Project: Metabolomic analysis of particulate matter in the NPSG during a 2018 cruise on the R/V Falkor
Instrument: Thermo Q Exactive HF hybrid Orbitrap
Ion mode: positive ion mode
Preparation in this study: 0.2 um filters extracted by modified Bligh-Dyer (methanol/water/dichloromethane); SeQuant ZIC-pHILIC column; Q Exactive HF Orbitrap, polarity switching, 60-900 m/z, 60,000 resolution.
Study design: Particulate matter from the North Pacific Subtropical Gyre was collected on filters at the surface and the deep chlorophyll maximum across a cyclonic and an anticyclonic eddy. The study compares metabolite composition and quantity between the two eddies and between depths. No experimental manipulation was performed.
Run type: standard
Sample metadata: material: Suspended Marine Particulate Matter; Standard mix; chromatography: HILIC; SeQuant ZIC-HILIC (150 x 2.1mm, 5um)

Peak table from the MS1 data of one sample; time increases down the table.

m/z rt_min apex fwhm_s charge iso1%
112.087 16.81 3.8e4 9 - -
251.135 16.82 4.3e4 18 - -
151.075 16.82 3.8e4 92 - -
274.165 16.82 3.5e4 17 - -
170.089 16.82 3.0e4 12 - -
84.081 16.85 9.5e4 24 - -
649.883 16.85 3.9e4 15 - -
102.029 16.85 3.3e4 34 - -
210.109 16.88 7.3e4 18 - -
605.893 16.88 3.5e4 11 - -
218.139 16.90 3.6e4 26 - -
112.087 16.90 3.4e4 5 - -
183.138 16.91 3.1e4 15 - -
603.894 16.93 3.8e4 16 - -
96.081 16.93 3.3e4 14 - -
140.082 16.94 5.8e4 14 - -
95.050 16.94 4.5e4 6 - -
312.016 16.97 3.4e4 83 - -
119.069 17.00 4.4e4 360 - -
136.105 17.00 4.1e4 165 - -
280.999 17.00 4.1e4 39 - -
201.001 17.00 3.5e4 11 - -
131.070 17.00 3.5e4 70 - -
156.102 17.02 3.4e4 51 - -
144.031 17.03 4.0e4 19 - -
244.155 17.03 3.6e4 30 - -
241.004 17.03 3.2e4 8 - -
150.027 17.03 3.1e4 9 - -
96.056 17.03 3.1e4 10 - -
167.154 17.05 4.0e4 106 - -
173.081 17.05 3.1e4 21 - -
289.000 17.05 3.0e4 17 - -
84.045 17.06 3.4e4 34 - -
123.112 17.06 3.0e4 8 - -
308.170 17.08 4.6e4 168 - -
229.016 17.08 3.2e4 26 - -
85.051 17.08 3.1e4 13 - -
140.082 17.09 6.1e4 8 - -
256.264 17.09 4.8e4 37 - -
74.531 17.09 3.7e4 51 - -
255.123 17.09 3.5e4 7 - -
237.149 17.09 3.3e4 36 - -
122.940 17.09 3.3e4 182 - -
152.047 17.11 4.8e4 377 - -
225.038 17.12 4.2e4 14 - -
230.139 17.12 4.0e4 35 - -
280.999 17.14 4.1e4 21 - -
112.087 17.15 5.2e4 25 - -
410.971 17.15 3.9e4 6 - -
131.081 17.15 3.2e4 41 - -
174.112 17.15 3.0e4 26 - -
183.032 17.17 6.9e4 11 - -
172.133 17.17 4.7e4 236 - -
544.939 17.17 4.3e4 66 - -
136.076 17.17 3.8e4 18 - -
254.999 17.17 3.7e4 54 - -
151.123 17.17 3.4e4 23 - -
139.087 17.17 3.4e4 19 - -
105.066 17.17 3.1e4 4 - -
115.095 17.17 3.1e4 5 - -
285.170 17.21 3.1e4 14 - -
102.128 17.23 4.4e4 44 - -
269.138 17.27 3.5e4 15 - -
102.029 17.27 3.4e4 23 - -
93.041 17.27 3.1e4 5 - -
115.059 17.27 3.1e4 5 - -
237.911 17.29 4.0e4 167 - -
136.000 17.29 3.8e4 21 - -
290.269 17.29 3.4e4 7 - -
367.094 17.29 3.4e4 6 - -
324.202 17.29 3.3e4 34 - -
284.295 17.29 3.3e4 47 - -
72.045 17.29 3.1e4 22 - -
209.117 17.30 4.5e4 101 - -
154.948 17.30 3.3e4 17 - -
180.102 17.32 3.4e4 8 - -
172.097 17.32 3.0e4 8 - -
169.050 17.34 5.4e4 26 - -
649.883 17.34 3.8e4 47 - -
227.024 17.34 3.8e4 66 - -
255.123 17.35 3.5e4 15 - -
271.154 17.35 3.2e4 22 - -
232.119 17.35 3.1e4 9 - -
279.159 17.35 3.0e4 15 - -
127.076 17.37 8.5e4 178 - -
183.036 17.37 6.3e4 126 - -
136.087 17.38 3.9e4 27 - -
232.155 17.38 3.6e4 39 - -
223.133 17.38 3.5e4 36 - -
257.139 17.38 3.4e4 41 - -
158.154 17.41 5.4e4 207 - -
163.133 17.41 3.4e4 33 - -
212.128 17.41 3.1e4 34 - -
115.059 17.43 3.6e4 35 - -
112.086 17.44 4.0e4 10 - -
102.067 17.44 3.5e4 40 - -
158.093 17.47 3.8e4 14 - -
88.051 17.47 3.2e4 7 - -
543.942 17.49 3.1e4 9 - -
84.081 17.50 3.0e4 10 - -
274.165 17.52 3.8e4 75 - -
290.269 17.52 3.6e4 32 - -
276.181 17.52 3.2e4 57 - -
331.962 17.52 3.1e4 12 - -
140.082 17.53 4.5e4 9 - -
285.975 17.53 4.4e4 167 - -
144.031 17.53 3.6e4 28 - -
127.098 17.53 3.2e4 16 - -
238.115 17.56 1.0e5 20 - -
130.098 17.56 5.0e4 41 - -
228.232 17.56 3.8e4 21 - -
176.116 17.56 3.5e4 15 - -
244.191 17.56 3.5e4 72 - -
105.066 17.56 3.0e4 16 - -
178.023 17.58 5.1e4 112 - -
136.076 17.58 3.6e4 24 - -
183.032 17.59 6.2e4 10 - -
145.028 17.59 4.3e4 63 - -
149.096 17.59 3.6e4 71 - -
143.107 17.59 3.6e4 12 - -
367.094 17.59 3.1e4 15 - -
74.033 17.61 3.7e4 30 - -
117.989 17.62 3.9e4 7 - -
289.000 17.62 3.4e4 13 - -
214.972 17.62 3.4e4 11 - -
356.279 17.62 3.2e4 9 - -
99.988 17.62 3.0e4 14 - -
118.986 17.64 4.3e4 44 - -
229.016 17.64 3.4e4 38 - -
279.159 17.65 3.4e4 7 - -
226.034 17.68 3.9e4 42 - -
271.154 17.71 4.2e4 14 - -
350.217 17.71 3.1e4 7 - -
112.087 17.74 5.3e4 25 - -
150.091 17.74 3.4e4 90 - -
278.212 17.74 3.4e4 30 - -
280.002 17.74 3.0e4 9 - -
169.134 17.74 3.0e4 13 - -
96.056 17.76 5.7e4 8 - -
140.082 17.76 5.2e4 29 - -
605.892 17.76 3.3e4 33 - -
117.102 17.76 3.0e4 15 - -
112.062 17.77 5.1e4 5 - -
97.001 17.77 3.8e4 21 - -
289.000 17.77 3.3e4 10 - -
284.295 17.77 3.2e4 8 - -
257.138 17.79 3.0e4 4 - -
111.067 17.80 3.4e4 44 - -
279.159 17.80 3.1e4 7 - -
108.056 17.83 3.6e4 119 - -
187.144 17.85 3.8e4 45 - -
272.010 17.85 3.3e4 15 - -
212.128 17.85 3.0e4 8 - -
280.999 17.85 3.0e4 13 - -
144.031 17.87 4.4e4 21 - -
225.038 17.88 4.8e4 17 - -
112.087 17.88 4.2e4 5 - -
367.094 17.88 3.8e4 12 - -
127.112 17.88 3.6e4 10 - -
151.075 17.88 3.6e4 86 - -
213.149 17.90 3.7e4 62 - -
175.990 17.90 3.1e4 4 - -
231.123 17.90 3.0e4 14 - -
230.139 17.91 4.2e4 73 - -
72.045 17.91 3.4e4 33 - -
161.013 17.94 5.0e4 156 - -
192.138 17.94 4.6e4 218 - -
336.326 17.94 3.6e4 35 - -
120.973 17.94 3.4e4 19 - -
108.081 17.94 3.1e4 36 - -
257.138 17.96 3.5e4 20 - -
232.119 17.96 3.4e4 10 - -
392.228 17.96 3.2e4 4 - -
74.531 17.97 3.3e4 11 - -
350.217 17.99 3.4e4 10 - -
117.989 17.99 3.2e4 34 - -
162.010 17.99 3.1e4 9 - -
151.148 17.99 3.1e4 13 - -
136.996 18.00 4.1e4 35 - -
161.096 18.00 3.8e4 48 - -
167.154 18.00 3.5e4 36 - -
115.123 18.00 3.5e4 40 - -
153.128 18.00 3.0e4 12 - -
95.050 18.02 6.6e4 116 - -
250.129 18.02 4.3e4 214 - -
228.232 18.02 4.0e4 72 - -
135.081 18.02 3.9e4 48 - -
102.536 18.02 3.4e4 15 - -
183.032 18.03 6.9e4 17 - -
129.091 18.03 5.0e4 206 - -
227.024 18.03 3.2e4 14 - -
153.077 18.03 3.2e4 15 - -
156.102 18.05 3.0e4 57 - -
603.894 18.08 3.6e4 43 - -
392.228 18.08 3.5e4 19 - -
71.030 18.08 3.4e4 9 - -
112.087 18.09 5.3e4 12 - -
151.087 18.09 4.5e4 80 - -
309.992 18.09 4.2e4 98 - -
232.155 18.09 4.1e4 39 - -
